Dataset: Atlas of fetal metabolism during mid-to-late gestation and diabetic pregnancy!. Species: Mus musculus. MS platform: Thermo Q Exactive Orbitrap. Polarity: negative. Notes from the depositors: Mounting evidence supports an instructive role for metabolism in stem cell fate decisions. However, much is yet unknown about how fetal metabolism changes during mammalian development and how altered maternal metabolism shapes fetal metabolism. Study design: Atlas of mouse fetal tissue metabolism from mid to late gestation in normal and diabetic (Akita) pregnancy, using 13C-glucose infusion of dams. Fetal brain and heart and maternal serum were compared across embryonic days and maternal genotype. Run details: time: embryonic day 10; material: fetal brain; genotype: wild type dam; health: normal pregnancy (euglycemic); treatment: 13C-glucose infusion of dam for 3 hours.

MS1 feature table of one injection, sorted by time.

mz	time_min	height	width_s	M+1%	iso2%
386.032	11.29	2.0e4	20	-	-
305.046	11.29	1.9e4	24	-	-
285.153	11.29	1.9e4	21	-	-
271.021	11.29	1.6e4	24	-	-
185.044	11.29	1.3e4	58	-	-
428.014	11.35	1.8e4	92	-	-
328.057	11.35	1.8e4	92	-	-
187.096	11.35	1.5e4	423	-	-
167.942	11.35	1.3e4	76	-	-
240.869	11.40	2.1e5	24	-	-
237.870	11.40	1.3e5	28	-	-
162.892	11.40	7.0e4	24	-	-
197.008	11.40	5.8e4	20	-	-
182.934	11.40	5.1e4	41	-	-
160.891	11.40	4.9e4	24	-	-
156.893	11.40	4.5e4	24	-	-
286.012	11.40	3.7e4	86	-	-
158.891	11.40	2.6e4	24	-	-
190.999	11.40	2.5e4	28	-	-
223.023	11.40	1.5e4	38	-	-
114.956	11.40	1.3e4	409	-	-
147.028	11.46	2.1e5	27	6	-
238.869	11.46	1.4e5	21	-	-
234.871	11.46	1.2e5	28	-	-
239.870	11.46	8.2e4	24	-	-
242.871	11.46	7.9e4	21	-	-
236.869	11.46	7.1e4	28	-	-
159.892	11.46	4.2e4	24	-	-
164.894	11.46	3.0e4	24	-	-
161.892	11.46	2.9e4	28	-	-
182.979	11.46	2.4e4	21	-	-
238.909	11.46	2.3e4	112	-	-
302.050	11.46	1.9e4	14	-	-
220.898	11.46	1.7e4	76	-	-
216.914	11.46	1.4e4	59	-	-
318.846	11.46	1.3e4	17	-	-
134.924	11.46	1.3e4	72	-	-
338.987	11.52	1.2e5	27	-	-
254.912	11.52	3.3e4	75	-	-
360.969	11.52	2.2e4	17	-	-
260.891	11.52	2.1e4	62	-	-
156.003	11.58	2.7e5	21	-	-
187.119	11.58	4.8e4	24	-	-
112.013	11.58	4.6e4	21	-	-
601.007	11.58	3.3e4	17	-	-
582.034	11.58	2.9e4	21	54	-
585.044	11.58	2.8e4	17	-	-
168.989	11.58	2.3e4	21	-	-
252.923	11.58	2.2e4	82	-	-
289.008	11.58	1.9e4	17	-	-
218.029	11.58	1.7e4	17	-	-
225.002	11.64	6.2e4	17	-	-
235.023	11.64	2.6e4	17	-	-
272.470	11.64	1.2e4	24	-	-
271.471	11.69	1.2e5	28	27	-
159.112	11.69	9.4e4	24	-	-
279.071	11.69	4.6e4	24	-	-
641.925	11.69	2.4e4	28	-	-
524.990	11.69	2.4e4	28	-	-
301.053	11.69	1.8e4	17	-	-
526.997	11.69	1.3e4	21	-	-
217.103	11.69	1.3e4	21	-	-
543.949	11.75	2.6e5	31	33	15
233.029	11.75	2.4e5	21	-	-
145.012	11.75	9.0e4	21	19	-
234.032	11.75	7.8e4	21	-	-
236.039	11.75	6.3e4	17	-	-
235.036	11.75	6.1e4	21	-	-
565.930	11.75	3.1e4	35	34	-
199.105	11.75	2.2e4	24	-	-
182.938	11.81	3.3e4	28	-	-
182.930	11.81	2.7e4	55	-	-
123.945	11.81	1.9e4	48	-	-
663.907	11.81	1.5e4	28	-	-
273.941	11.81	1.2e4	35	-	-
143.914	11.86	2.3e5	45	-	-
171.028	11.86	1.9e5	21	-	-
173.035	11.86	7.7e4	24	-	-
184.966	11.86	6.8e4	89	-	-
196.893	11.86	6.3e4	52	-	-
172.031	11.86	5.1e4	21	-	-
127.038	11.86	3.9e4	28	-	-
144.914	11.86	2.4e4	52	-	-
174.039	11.86	2.0e4	31	-	-
158.942	11.92	9.1e4	82	-	-
140.981	11.92	3.4e4	21	-	-
258.890	11.92	1.9e4	52	-	-
174.916	11.92	1.8e4	69	-	-
274.871	11.92	1.4e4	28	-	-
116.931	11.92	1.4e4	34	-	-
184.936	11.92	1.3e4	95	-	-
323.144	11.98	2.1e5	28	14	-
122.966	11.98	1.0e5	89	-	-
114.932	11.98	1.0e5	48	-	-
485.196	11.98	6.3e4	28	20	-
118.925	11.98	5.7e4	48	-	-
224.914	11.98	5.0e4	69	-	-
216.852	11.98	3.5e4	24	-	-
99.924	11.98	3.1e4	64	-	-
250.946	11.98	2.9e4	62	-	-
196.927	11.98	2.5e4	76	-	-
274.879	11.98	2.1e4	31	-	-
421.121	11.98	1.8e4	21	-	-
116.940	11.98	1.7e4	41	-	-
290.028	11.98	1.6e4	62	-	-
116.931	11.98	1.6e4	31	-	-
240.888	11.98	1.3e4	48	-	-
194.950	11.98	1.1e4	42	-	-
117.927	12.04	2.5e5	51	6	-
195.904	12.04	2.3e5	48	-	-
272.882	12.04	2.1e5	38	-	-
192.910	12.04	7.5e4	51	-	-
156.941	12.04	6.6e4	66	-	-
188.938	12.04	6.4e4	65	-	-
140.964	12.04	6.0e4	69	14	17
196.902	12.04	5.5e4	48	-	-
136.948	12.04	5.0e4	89	-	-
176.940	12.04	4.7e4	69	-	-
273.882	12.04	4.2e4	34	-	-
180.956	12.04	3.6e4	52	-	-
192.918	12.04	3.0e4	66	-	-
345.126	12.04	2.8e4	28	-	-
134.893	12.04	2.8e4	38	-	-
228.930	12.04	2.6e4	55	-	-
316.888	12.04	2.4e4	77	-	-
350.859	12.04	2.2e4	28	-	-
246.928	12.04	1.9e4	48	-	-
138.909	12.04	1.9e4	41	-	-
187.904	12.04	1.8e4	55	-	-
264.907	12.04	1.8e4	55	-	-
268.070	12.04	1.6e4	59	-	-
307.994	12.04	1.4e4	72	-	-
312.010	12.04	1.3e4	55	-	-
273.890	12.04	1.2e4	24	-	-
300.901	12.04	1.2e4	28	-	-
270.887	12.04	1.2e4	21	-	-
215.046	12.04	1.2e4	58	-	-
236.886	12.04	1.2e4	31	-	-
140.976	12.10	3.9e4	76	-	-
166.956	12.10	3.2e4	92	-	-
222.914	12.10	2.8e4	59	-	-
204.911	12.10	2.4e4	66	-	-
206.948	12.10	2.4e4	62	-	-
290.892	12.10	2.2e4	38	-	-
328.923	12.10	1.9e4	62	-	-
254.918	12.10	1.8e4	52	-	-
298.912	12.10	1.8e4	41	-	-
183.027	12.10	1.5e4	24	-	-
194.938	12.10	1.3e4	42	-	-
94.991	12.15	8.8e4	55	-	-
138.940	12.15	1.9e4	89	-	-
116.912	12.15	1.7e4	44	-	-
235.952	12.15	1.7e4	24	-	-
156.919	12.15	1.6e4	34	-	-
158.974	12.15	1.1e4	59	-	-
112.002	12.21	2.5e4	30	-	-
276.931	12.21	2.1e4	167	-	-
210.003	12.21	1.4e4	13	-	-
194.913	12.21	1.1e4	27	-	-
172.956	12.27	2.8e5	34	-	-
265.044	12.27	3.0e4	23	-	-
285.037	12.27	2.9e4	20	-	-
309.051	12.27	2.4e4	20	-	-
174.953	12.27	2.1e4	30	-	-
281.021	12.27	2.1e4	40	-	-
196.908	12.27	2.0e4	68	-	-
327.030	12.27	1.8e4	17	-	-
305.036	12.27	1.8e4	13	-	-
183.987	12.27	1.5e4	17	-	-
301.064	12.27	1.2e4	20	-	-
203.087	12.32	1.2e5	43	14	16
219.065	12.32	9.0e4	36	-	-
251.061	12.32	7.1e4	20	-	-
287.038	12.32	6.7e4	20	-	-
118.049	12.32	6.1e4	27	-	-
385.014	12.32	5.8e4	20	-	-
269.072	12.32	5.4e4	20	-	-
291.054	12.32	4.6e4	20	-	-
154.945	12.32	4.2e4	23	-	-
243.080	12.32	3.5e4	20	-	-
281.029	12.32	3.5e4	23	-	-
476.143	12.32	3.2e4	17	-	-
269.059	12.32	2.2e4	17	-	-
455.124	12.32	2.2e4	13	-	-
433.129	12.32	2.1e4	17	-	-
363.020	12.32	2.0e4	20	-	-
200.941	12.32	1.8e4	58	-	-
690.055	12.32	1.7e4	20	-	-
361.149	12.32	1.7e4	111	-	-
417.153	12.32	1.5e4	13	-	-
359.093	12.32	1.4e4	20	-	-
208.933	12.32	1.4e4	13	-	-
215.091	12.32	1.2e4	46	-	-
115.919	12.38	1.9e5	20	6	-
170.995	12.38	1.6e5	238	-	-
245.022	12.38	1.5e5	20	-	-
229.079	12.38	1.5e5	23	-	-
291.202	12.38	1.4e5	13	-	-
145.090	12.38	1.4e5	16	-	-
145.092	12.38	1.4e5	13	-	-
331.182	12.38	1.3e5	20	21	-
145.116	12.38	1.3e5	13	-	-
243.074	12.38	1.1e5	20	-	-
146.094	12.38	1.1e5	16	-	-
145.102	12.38	1.0e5	16	-	-
433.142	12.38	9.8e4	17	-	-
241.085	12.38	8.3e4	17	-	-
353.176	12.38	8.2e4	16	-	-
124.006	12.38	7.9e4	23	-	-
356.184	12.38	7.8e4	17	-	-
411.148	12.38	6.5e4	20	-	-
347.159	12.38	5.9e4	20	-	-
145.085	12.38	5.5e4	13	-	-
351.181	12.38	5.3e4	23	-	-
334.140	12.38	5.2e4	20	-	-
371.174	12.38	5.1e4	20	-	-
145.089	12.38	4.8e4	13	-	-
195.049	12.38	4.3e4	40	-	-
419.148	12.38	4.2e4	17	-	-
145.108	12.38	4.0e4	13	-	-
427.125	12.38	3.5e4	16	-	-
459.276	12.38	3.2e4	13	-	-
381.201	12.38	3.1e4	77	-	-
397.166	12.38	3.0e4	13	-	-
340.182	12.38	3.0e4	23	-	-
139.005	12.38	2.9e4	27	-	-
293.174	12.38	2.7e4	23	-	-
138.986	12.38	2.6e4	111	-	-
413.131	12.38	2.6e4	20	-	-
116.919	12.38	2.5e4	20	-	-
212.087	12.38	2.5e4	36	-	-
267.035	12.38	2.4e4	17	-	-
233.101	12.38	2.3e4	73	-	-
343.032	12.38	2.1e4	36	-	-
245.053	12.38	2.1e4	30	-	-
175.023	12.38	2.0e4	27	-	-
329.158	12.38	2.0e4	13	-	-
132.922	12.38	1.6e4	16	-	-
327.048	12.38	1.6e4	20	-	-
328.015	12.38	1.5e4	38	-	-
176.894	12.38	1.3e4	41	-	-
201.075	12.38	1.3e4	268	-	-
145.078	12.43	1.3e5	13	-	-
198.987	12.43	7.1e4	16	-	-
100.932	12.43	5.9e4	23	-	-
201.032	12.43	5.1e4	20	-	-
145.114	12.43	4.7e4	23	-	-
345.058	12.43	4.3e4	23	-	-
223.086	12.43	4.2e4	43	-	-
145.104	12.43	3.7e4	16	-	-
170.081	12.43	2.1e4	105	-	-
184.931	12.43	2.0e4	146	-	-
226.107	12.43	1.9e4	66	-	-
278.919	12.43	1.9e4	50	-	-
158.080	12.43	1.7e4	461	-	-
187.059	12.43	1.5e4	70	-	-
386.180	12.43	1.4e4	36	-	-
127.946	12.43	1.2e4	23	-	-
462.001	12.49	1.2e5	23	17	-
510.130	12.49	6.4e4	20	-	-
483.983	12.49	3.7e4	26	-	-
526.093	12.49	3.6e4	23	-	-
532.111	12.49	3.1e4	20	-	-
184.060	12.49	3.0e4	50	-	-
188.091	12.49	3.0e4	23	-	-
575.111	12.49	2.6e4	16	-	-
225.998	12.49	2.3e4	20	-	-
184.951	12.49	2.3e4	108	-	-
217.014	12.49	2.1e4	33	-	-
166.021	12.49	2.1e4	247	-	-
131.070	12.49	1.6e4	486	-	-
172.096	12.49	1.6e4	217	-	-
336.897	12.49	1.6e4	98	-	-
440.019	12.54	2.4e5	23	13	-
111.007	12.54	2.2e5	23	-	-
128.526	12.54	1.6e5	16	-	-
110.023	12.54	1.6e5	20	-	-
146.044	12.54	1.4e5	23	-	-
488.134	12.54	1.1e5	20	35	-
531.147	12.54	8.7e4	23	24	-
502.010	12.54	8.3e4	16	-	-
358.016	12.54	8.3e4	23	-	-
490.122	12.54	7.4e4	20	-	-
80.015	12.54	7.3e4	16	-	-
284.039	12.54	6.9e4	16	-	-
173.007	12.54	6.1e4	26	-	-
510.115	12.54	5.7e4	20	43	-
423.037	12.54	5.7e4	23	-	-
504.112	12.54	5.6e4	20	-	-
461.987	12.54	5.3e4	23	44	-
182.937	12.54	5.1e4	36	-	-
182.989	12.54	5.0e4	118	-	-
553.130	12.54	4.6e4	20	25	-
346.057	12.54	3.3e4	20	-	-
140.070	12.54	3.3e4	108	-	-
233.029	12.54	2.6e4	23	-	-
116.078	12.54	2.4e4	343	-	-
446.015	12.54	2.4e4	20	-	-
455.983	12.54	2.3e4	13	-	-
651.105	12.54	2.0e4	13	-	-
783.065	12.54	2.0e4	13	-	-
190.990	12.54	1.9e4	23	-	-
160.023	12.54	1.7e4	472	-	-
504.000	12.54	1.6e4	13	-	-
100.039	12.54	1.6e4	177	-	-
226.952	12.54	1.2e4	149	-	-
419.985	12.60	2.4e5	16	21	-
320.041	12.60	2.0e5	16	-	-
424.034	12.60	1.9e5	20	14	-
364.024	12.60	1.6e5	26	19	-
320.045	12.60	1.5e5	13	-	-
319.999	12.60	1.2e5	20	-	-
320.128	12.60	1.1e5	16	-	-
685.094	12.60	1.1e5	16	20	-
324.074	12.60	8.8e4	20	-	-
137.531	12.60	7.9e4	16	-	-
172.060	12.60	7.5e4	20	-	-
196.060	12.60	5.5e4	16	-	-
440.006	12.60	5.5e4	23	-	-
679.079	12.60	4.6e4	13	-	-
302.032	12.60	4.4e4	13	-	-
761.087	12.60	3.9e4	13	-	-
320.091	12.60	3.7e4	16	-	-
319.986	12.60	3.6e4	20	-	-
707.071	12.60	3.6e4	16	-	-
701.059	12.60	3.1e4	13	-	-
320.097	12.60	2.9e4	16	-	-
723.041	12.60	2.2e4	13	-	-
629.123	12.60	2.0e4	26	-	-
150.521	12.60	2.0e4	16	-	-
86.023	12.60	1.8e4	194	-	-
269.211	12.60	1.5e4	345	-	-
164.034	12.60	1.4e4	128	-	-
264.159	12.60	1.4e4	356	-	-
100.021	12.60	1.3e4	92	-	-
114.018	12.60	1.2e4	321	-	-
182.954	12.65	7.0e4	328	-	-
182.956	12.65	5.8e4	105	-	-
342.031	12.65	5.6e4	20	-	-
358.007	12.65	3.1e4	23	-	-
386.006	12.65	2.6e4	23	-	-
537.995	12.65	2.4e4	20	-	-
379.999	12.65	2.3e4	23	-	-
126.054	12.65	1.9e4	140	-	-
441.995	12.65	1.8e4	20	-	-
306.165	12.65	1.8e4	20	-	-
441.967	12.65	1.6e4	13	-	-
559.977	12.65	1.6e4	20	-	-
185.117	12.65	1.3e4	483	-	-
148.060	12.65	1.2e4	453	-	-
364.012	12.71	2.7e4	17	-	-
157.060	12.71	1.7e4	505	-	-
239.018	12.71	1.4e4	17	-	-
104.998	12.71	1.4e4	90	-	-
199.096	12.71	1.3e4	317	-	-
198.953	12.76	6.1e4	171	-	-
182.929	12.76	2.8e4	20	-	-
210.990	12.76	1.7e4	36	-	-
171.076	12.76	1.5e4	389	-	-
94.991	12.82	1.0e5	39	-	-
319.062	12.82	8.8e4	23	-	-
494.171	12.82	7.0e4	17	-	-
516.154	12.82	5.5e4	17	-	-
538.136	12.82	2.9e4	20	-	-
182.945	12.82	2.7e4	39	-	-
363.172	12.82	2.0e4	17	-	-
357.155	12.82	1.5e4	13	-	-
241.085	12.82	1.4e4	13	-	-
341.190	12.87	8.5e4	23	13	-
182.898	12.87	3.9e4	30	-	-
341.177	12.87	2.7e4	13	-	-
319.208	12.87	1.5e4	17	-	-
112.936	12.87	1.5e4	30	-	-
173.094	12.93	5.8e4	13	-	-
173.126	12.93	4.8e4	30	-	-
173.043	12.93	3.4e4	33	-	-
173.162	12.93	2.7e4	30	-	-
173.092	12.93	2.0e4	23	-	-
182.008	12.93	1.7e4	13	-	-
391.038	12.93	1.6e4	40	-	-
173.115	12.93	1.6e4	37	-	-
309.036	12.93	1.2e4	30	-	-
521.325	12.98	2.1e5	16	23	-
271.080	12.98	1.9e5	33	9	4
293.062	12.98	1.5e5	37	-	-
174.100	12.98	1.2e5	27	-	-
384.190	12.98	1.1e5	33	16	-
391.178	12.98	9.4e4	27	17	-
445.191	12.98	9.3e4	23	15	-
178.058	12.98	7.8e4	30	-	-
257.085	12.98	7.2e4	33	-	-
543.308	12.98	6.0e4	20	-	-
156.076	12.98	5.9e4	27	-	-
154.946	12.98	5.4e4	194	-	-
467.173	12.98	5.4e4	23	-	-
225.002	12.98	4.8e4	20	-	-
619.301	12.98	4.1e4	20	-	-
695.436	12.98	4.0e4	16	-	-
362.146	12.98	3.9e4	40	-	-
211.059	12.98	3.6e4	37	-	-
